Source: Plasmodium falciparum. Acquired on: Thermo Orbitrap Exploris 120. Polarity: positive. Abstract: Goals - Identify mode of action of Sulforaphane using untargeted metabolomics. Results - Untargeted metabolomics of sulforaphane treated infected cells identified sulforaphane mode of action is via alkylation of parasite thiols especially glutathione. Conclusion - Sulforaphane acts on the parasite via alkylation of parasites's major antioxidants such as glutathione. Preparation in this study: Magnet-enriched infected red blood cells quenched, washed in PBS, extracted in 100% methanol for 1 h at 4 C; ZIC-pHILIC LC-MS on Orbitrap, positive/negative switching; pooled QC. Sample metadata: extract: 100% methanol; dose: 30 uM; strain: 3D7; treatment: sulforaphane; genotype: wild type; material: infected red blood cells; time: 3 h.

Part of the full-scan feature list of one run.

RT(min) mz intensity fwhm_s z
5.72 790.561 3.0e6 122 -
5.76 114.037 3.6e6 36 -
5.80 79.021 5.5e6 13 -
5.83 130.159 5.0e6 15 -
5.83 84.622 3.4e6 26 -
5.90 78.176 3.6e6 23 -
5.92 87.625 3.8e6 4 -
5.92 763.601 3.0e6 13 -
5.96 79.021 5.6e6 10 -
5.96 78.176 3.8e6 5 -
6.04 813.684 6.9e7 111 -
6.04 815.699 2.2e7 37 1
6.04 731.607 9.5e6 27 1
6.04 84.510 6.6e6 7 -
6.04 78.176 4.6e6 4 -
6.04 90.410 3.2e6 7 -
6.05 703.575 9.6e7 23 1
6.05 787.669 1.3e7 36 1
6.05 811.669 1.0e7 164 1
6.05 401.265 7.2e6 63 1
6.05 87.625 3.5e6 10 -
6.05 733.623 3.5e6 34 1
6.05 759.638 2.9e6 30 -
6.08 814.688 3.6e7 112 -
6.08 675.544 1.0e7 15 1
6.08 689.560 6.9e6 21 1
6.08 701.560 6.4e6 22 1
6.08 785.653 5.6e6 143 1
6.08 78.176 4.6e6 5 -
6.08 75.502 3.1e6 6 -
6.08 717.591 2.9e6 22 1
6.11 428.373 1.1e7 10 1
6.11 75.613 4.5e6 3 -
6.11 426.358 4.2e6 9 1
6.13 75.502 2.2e7 3 -
6.13 400.342 6.8e6 7 1
6.16 453.343 2.5e9 5 1
6.16 387.249 1.9e8 5 1
6.16 470.370 1.4e8 5 1
6.16 613.417 2.1e7 5 1
6.16 524.371 1.2e7 6 1
6.16 496.340 9.9e6 5 1
6.16 454.294 4.6e6 5 -
6.16 466.329 3.7e6 5 -
6.16 510.392 3.6e6 5 1
6.16 480.344 3.5e6 6 1
6.16 484.386 3.1e6 5 -
6.16 522.356 3.0e6 6 -
6.16 656.416 3.0e6 5 -
6.17 679.511 1.2e9 5 1
6.17 227.175 2.4e8 5 1
6.17 75.502 5.5e7 4 -
6.17 696.538 4.0e7 5 1
6.17 75.613 2.2e7 5 -
6.17 79.021 1.8e7 3 -
6.17 202.078 7.9e6 7 1
6.17 526.314 7.3e6 5 1
6.17 475.326 6.7e6 5 1
6.17 701.494 6.5e6 4 1
6.17 524.298 6.5e6 4 1
6.17 905.680 6.0e6 5 1
6.17 75.725 4.2e6 5 -
6.17 326.378 3.4e6 4 -
6.19 530.282 3.1e7 4 1
6.19 476.250 3.0e7 4 1
6.19 453.845 2.3e7 5 1
6.19 332.331 6.6e6 6 1
6.19 298.097 5.1e6 4 -
6.19 355.063 3.8e6 4 -
6.19 372.249 3.6e6 3 -
6.19 371.265 3.4e6 4 -
6.19 124.087 3.2e6 5 -
6.19 203.139 3.2e6 4 -
6.21 340.259 1.3e8 27 2
6.21 599.402 1.4e7 5 1
6.21 123.055 5.4e6 4 -
6.21 413.289 4.4e6 4 -
6.21 526.372 3.2e6 4 -
6.24 130.159 7.4e6 5 -
6.28 84.510 4.0e6 8 -
6.30 758.570 1.4e7 69 -
6.30 130.159 7.8e6 20 1
6.30 774.601 4.5e6 52 -
6.33 170.081 7.0e6 4 -
6.37 84.510 3.6e6 5 -
6.42 170.081 2.4e7 7 1
6.71 247.144 6.0e7 13 1
6.71 188.071 8.5e6 12 1
6.71 75.502 4.2e6 9 -
6.89 75.502 3.8e6 10 -
7.09 302.150 8.1e6 24 1
7.10 215.139 3.8e6 24 1
7.20 414.235 9.2e6 16 1
7.20 299.055 4.1e6 15 -
7.21 178.035 1.3e7 114 -
7.23 75.502 3.4e6 4 -
7.29 218.139 5.5e6 13 1
7.29 75.502 3.6e6 8 -
7.33 171.113 3.4e6 111 -
7.39 373.233 3.3e7 34 1
